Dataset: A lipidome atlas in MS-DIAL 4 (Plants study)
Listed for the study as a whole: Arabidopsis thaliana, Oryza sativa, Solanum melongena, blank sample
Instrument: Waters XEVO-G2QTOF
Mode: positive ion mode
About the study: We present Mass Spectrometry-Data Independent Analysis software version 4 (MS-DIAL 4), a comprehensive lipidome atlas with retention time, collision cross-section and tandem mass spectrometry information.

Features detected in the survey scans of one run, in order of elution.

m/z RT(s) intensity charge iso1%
732.7557 608 7.8e2 - -
167.0353 608 5.4e2 - -
783.5989 608 4.5e2 - -
338.3393 608 4.2e2 - -
478.3539 608 3.2e2 - -
199.1693 609 7.0e2 - -
195.1266 609 5.4e2 - -
873.8164 610 9.0e2 - -
731.7373 610 8.8e2 - -
914.8580 610 7.9e2 - -
893.5403 610 7.4e2 1 85
450.3553 610 6.0e2 - -
732.7299 610 5.4e2 - -
673.6817 610 5.4e2 1 49
171.1330 610 3.3e2 - -
546.5113 610 2.9e2 - -
872.8270 611 1.5e3 - -
537.4442 611 7.1e2 - -
891.7890 611 6.9e2 1 60
798.7760 611 5.2e2 - -
693.7154 611 5.0e2 - -
822.8089 611 1.3e3 1 56
846.8089 611 7.6e2 1 35
975.7209 611 5.3e2 - -
956.8718 611 5.3e2 - -
930.8546 611 5.0e2 - -
987.9330 611 3.8e2 - -
927.8624 612 2.7e3 - -
170.1296 612 2.5e3 - -
986.9007 612 2.3e3 - -
419.3093 612 6.6e2 - -
977.6999 612 6.1e2 - -
953.9037 612 3.9e2 1 76
977.9898 612 3.2e2 - -
241.2021 612 3.1e2 - -
1053.9612 612 2.9e2 - -
797.7746 612 1.3e3 - -
149.9266 612 8.4e2 - -
915.8039 612 7.8e2 - -
1041.8684 612 6.1e2 1 47
1051.9294 612 5.3e2 1 90
756.5500 612 4.1e2 - -
892.5373 612 3.9e2 - -
1026.9261 613 1.3e3 1 83
989.8540 613 1.1e3 1 40
1000.6928 613 6.0e2 - -
886.7314 613 3.5e2 - -
951.8636 614 2.3e3 1 65
1059.0034 614 1.2e3 1 96
1025.9212 614 1.1e3 - -
1001.6982 614 8.3e2 1 54
1054.9353 614 4.8e2 - -
938.8551 614 4.6e2 - -
778.5495 614 3.5e2 - -
1005.8437 614 3.1e2 - -
251.1847 615 8.3e2 - -
973.8814 615 5.4e2 - -
449.3473 615 4.5e2 - -
198.1589 615 3.0e2 - -
946.8738 616 6.6e2 - -
999.9184 616 5.0e2 - -
973.9088 616 4.7e2 - -
1013.9045 616 4.4e2 - -
413.2671 616 4.4e2 - -
158.1569 616 3.1e2 - -
327.0791 616 2.8e2 - -
1058.9848 616 8.5e2 1 101
690.5052 616 5.7e2 - -
568.5811 616 5.7e2 - -
128.1077 616 3.7e2 - -
551.5529 617 1.6e3 - -
692.7266 617 1.2e3 1 53
998.9004 617 6.4e2 - -
974.8962 617 5.4e2 - -
965.9095 617 4.8e2 - -
918.8696 617 4.2e2 - -
853.7732 618 2.2e3 - -
876.8528 618 1.1e3 - -
877.8531 618 1.0e3 1 27
937.6776 618 8.8e2 1 67
869.7419 618 7.2e2 - -
904.8492 618 6.1e2 - -
905.8358 618 5.2e2 - -
537.4416 618 4.1e2 - -
947.8712 618 4.1e2 - -
712.4773 618 4.1e2 - -
111.0938 619 9.7e2 - -
963.8835 619 8.8e2 - -
298.2732 619 7.5e2 - -
770.7446 619 7.2e2 - -
872.8166 619 4.4e2 - -
797.7704 619 4.2e2 - -
690.4910 619 2.9e2 - -
1004.9225 620 1.8e3 1 88
688.4964 620 4.3e2 - -
1026.9784 620 4.1e2 - -
909.8678 620 3.6e2 - -
981.8427 621 2.3e3 1 85
977.7159 621 1.8e3 1 37
1004.9072 621 1.7e3 - -
1093.9807 621 1.4e3 1 25
1092.9679 621 9.6e2 - -
990.9109 621 7.8e2 - -
975.7008 621 7.2e2 - -
1047.9304 621 7.2e2 1 90
838.8187 621 7.1e2 - -
997.8265 621 5.9e2 - -
715.5117 621 5.3e2 - -
1037.9354 621 4.9e2 - -
1034.9377 621 3.1e2 - -
1036.9317 621 2.9e2 - -
927.8704 622 1.8e3 - -
717.7398 622 1.5e3 - -
982.8634 622 1.2e3 1 97
891.8051 622 8.5e2 - -
872.5924 622 6.9e2 - -
712.5032 622 4.5e2 - -
893.5349 622 4.3e2 - -
613.5727 622 3.5e2 - -
954.8913 623 1.7e3 1 34
1066.7681 623 1.5e3 - -
953.8825 623 1.5e3 - -
998.8166 623 5.3e2 - -
371.3176 623 4.1e2 - -
968.8794 623 3.6e2 - -
1002.9386 625 1.3e3 1 55
1010.9179 625 1.2e3 - -
917.8200 625 9.7e2 - -
1001.7310 625 9.1e2 - -
900.8497 625 8.4e2 - -
1003.7523 625 8.2e2 - -
1001.9057 625 7.1e2 - -
1046.9089 625 5.8e2 - -
950.8394 625 4.4e2 - -
125.1059 625 4.2e2 - -
991.8795 625 9.4e2 - -
915.8784 625 5.2e2 - -
874.8310 625 4.4e2 - -
1001.9245 626 1.2e3 - -
450.3523 626 7.0e2 - -
918.8107 626 6.8e2 - -
875.8510 626 6.6e2 - -
199.1681 626 6.4e2 - -
1029.9404 626 6.3e2 - -
824.8238 626 4.7e2 - -
142.9383 626 3.5e2 - -
988.9189 627 2.8e3 1 60
704.7333 627 1.0e3 1 39
690.5174 627 6.7e2 - -
1027.9476 627 6.0e2 - -
1002.7131 627 3.9e2 - -
915.8309 627 2.8e2 - -
1015.9300 627 1.5e3 1 50
338.3461 627 6.0e2 - -
714.5105 627 4.6e2 - -
874.8491 627 3.4e2 - -
327.0745 627 3.0e2 - -
871.5770 627 1.4e3 - -
450.3614 627 5.6e2 - -
393.2911 627 5.4e2 - -
483.4927 627 4.3e2 - -
853.8443 627 4.0e2 - -
428.3807 627 3.9e2 - -
786.8044 627 2.9e2 - -
413.2482 627 2.8e2 - -
784.7941 627 2.4e3 - -
129.0987 627 8.4e2 - -
102.0899 627 6.6e2 - -
1027.9258 627 5.8e2 - -
940.8977 627 5.4e2 - -
167.0369 627 4.8e2 - -
1001.6885 627 4.5e2 - -
933.8031 627 3.0e2 - -
536.4220 628 7.7e2 - -
418.2430 628 4.0e2 - -
992.8684 628 3.8e2 - -
795.7619 628 3.5e2 - -
1020.9026 628 3.1e2 - -
536.4345 628 1.0e3 - -
872.5787 628 7.9e2 - -
228.1943 628 6.0e2 - -
193.1415 628 5.6e2 - -
167.0345 628 4.9e2 - -
824.8379 628 4.0e2 - -
156.1093 628 4.0e2 - -
756.5541 628 3.1e2 - -
485.4269 628 2.8e2 - -
1014.9268 628 2.0e3 - -
103.1113 628 5.8e2 - -
758.5714 628 5.7e2 - -
125.1067 628 4.6e2 - -
198.1598 628 4.1e2 - -
1207.0532 628 3.4e2 - -
980.9167 628 3.1e2 - -
954.8634 628 3.0e2 - -
851.8361 629 9.2e2 1 74
1128.9185 629 7.9e2 - -
413.2671 629 6.5e2 - -
999.9208 629 4.1e2 - -
826.8322 629 4.0e2 - -
